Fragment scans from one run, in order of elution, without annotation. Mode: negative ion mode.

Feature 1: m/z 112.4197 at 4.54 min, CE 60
[
68.9957;9999
]

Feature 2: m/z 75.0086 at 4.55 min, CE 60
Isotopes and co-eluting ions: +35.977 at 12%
[
75.0088;9999
72.9932;420
]

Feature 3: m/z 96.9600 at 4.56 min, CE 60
[
78.9590;9999
]

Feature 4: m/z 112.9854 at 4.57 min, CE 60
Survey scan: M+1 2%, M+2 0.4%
[
68.9958;9999
112.9856;244
]

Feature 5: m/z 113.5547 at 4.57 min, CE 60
[
68.9958;9999
69.9991;8827
]

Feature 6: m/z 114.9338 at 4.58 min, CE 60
[
68.9958;9999
114.9341;2180
97.9313;1889
69.9992;337
78.9590;226
]

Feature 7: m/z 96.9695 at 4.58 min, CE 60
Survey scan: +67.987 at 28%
[
78.9590;9999
96.9696;901
]

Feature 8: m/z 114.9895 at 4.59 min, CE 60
[
68.9958;9999
97.9313;1839
69.9991;309
114.9900;223
]

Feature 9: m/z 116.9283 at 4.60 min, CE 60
[
116.9286;9999
99.9259;8954
]

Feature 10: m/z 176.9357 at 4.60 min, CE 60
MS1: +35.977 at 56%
[
78.9590;9999
158.9252;695
176.9361;661
146.8982;267
116.9283;243
]

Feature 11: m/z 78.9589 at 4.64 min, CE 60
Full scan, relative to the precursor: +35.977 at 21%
[
78.9591;9999
62.9641;64
]

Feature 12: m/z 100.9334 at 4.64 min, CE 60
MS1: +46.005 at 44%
[
100.9336;9999
83.9309;1560
94.0144;163
86.0061;135
91.0702;117
84.0833;109
50.0252;97
]

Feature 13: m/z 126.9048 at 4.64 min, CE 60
[
126.9050;9999
91.0231;161
103.6868;154
110.5502;151
72.0276;138
60.3603;129
50.5884;127
]

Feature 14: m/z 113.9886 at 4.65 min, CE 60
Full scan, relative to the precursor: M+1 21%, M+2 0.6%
[
68.9958;9999
69.9991;9564
113.9891;381
]

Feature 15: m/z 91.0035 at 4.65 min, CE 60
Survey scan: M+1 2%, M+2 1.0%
[
50.8482;9999
51.2278;9676
]

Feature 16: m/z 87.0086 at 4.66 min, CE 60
[
87.0088;9999
82.7937;3117
66.7277;2561
53.4602;2284
72.0775;2126
50.8155;1889
]

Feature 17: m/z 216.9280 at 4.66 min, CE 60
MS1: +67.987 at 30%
[
78.9591;9999
96.9696;4272
]

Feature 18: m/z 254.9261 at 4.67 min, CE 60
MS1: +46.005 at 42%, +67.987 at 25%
[
78.9591;9999
186.9389;2268
186.8649;336
112.9857;284
155.8609;227
187.9390;220
182.0404;217
236.1438;214
]

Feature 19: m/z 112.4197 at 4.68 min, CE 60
[
68.9957;9999
]

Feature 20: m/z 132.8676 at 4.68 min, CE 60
[
132.8678;9999
78.9591;3757
96.9695;3347
115.9205;1250
102.9321;729
100.9337;345
71.0140;338
117.9193;239
]

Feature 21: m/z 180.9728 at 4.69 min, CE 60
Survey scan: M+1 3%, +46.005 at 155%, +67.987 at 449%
[
68.9958;9999
112.9855;5195
86.9864;2424
78.9591;1903
92.9199;1614
136.9094;359
96.9695;247
92.9936;202
]

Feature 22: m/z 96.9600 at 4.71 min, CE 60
[
78.9590;9999
]

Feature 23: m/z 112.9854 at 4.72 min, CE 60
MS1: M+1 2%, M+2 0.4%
[
68.9958;9999
112.9856;204
]

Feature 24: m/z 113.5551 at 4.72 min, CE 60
[
68.9958;9999
69.9991;9433
]

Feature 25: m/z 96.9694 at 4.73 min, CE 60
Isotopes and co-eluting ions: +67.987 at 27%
[
78.9591;9999
96.9696;868
]

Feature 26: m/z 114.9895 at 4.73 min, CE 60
[
68.9958;9999
97.9313;1670
69.9990;373
114.9900;282
78.9591;200
]

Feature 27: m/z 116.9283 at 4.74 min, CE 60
[
116.9286;9999
99.9258;9345
]

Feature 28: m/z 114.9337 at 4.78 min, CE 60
[
68.9958;9999
114.9340;2269
97.9313;1842
69.9991;294
]

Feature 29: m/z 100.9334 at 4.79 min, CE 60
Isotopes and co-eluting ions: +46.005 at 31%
[
100.9336;9999
83.9308;1636
73.0295;108
64.0245;99
58.9514;95
]

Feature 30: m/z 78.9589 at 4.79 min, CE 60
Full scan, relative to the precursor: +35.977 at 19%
[
78.9591;9999
62.9641;81
]

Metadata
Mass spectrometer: Thermo Q Exactive Orbitrap
Study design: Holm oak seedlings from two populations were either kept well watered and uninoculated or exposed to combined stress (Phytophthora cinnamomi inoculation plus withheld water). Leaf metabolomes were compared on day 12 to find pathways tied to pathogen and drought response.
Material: salicylic acid, abscisic acid, jasmonic acid, hydroxytyrosol mix
Run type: standard
Method: negative mode
Sample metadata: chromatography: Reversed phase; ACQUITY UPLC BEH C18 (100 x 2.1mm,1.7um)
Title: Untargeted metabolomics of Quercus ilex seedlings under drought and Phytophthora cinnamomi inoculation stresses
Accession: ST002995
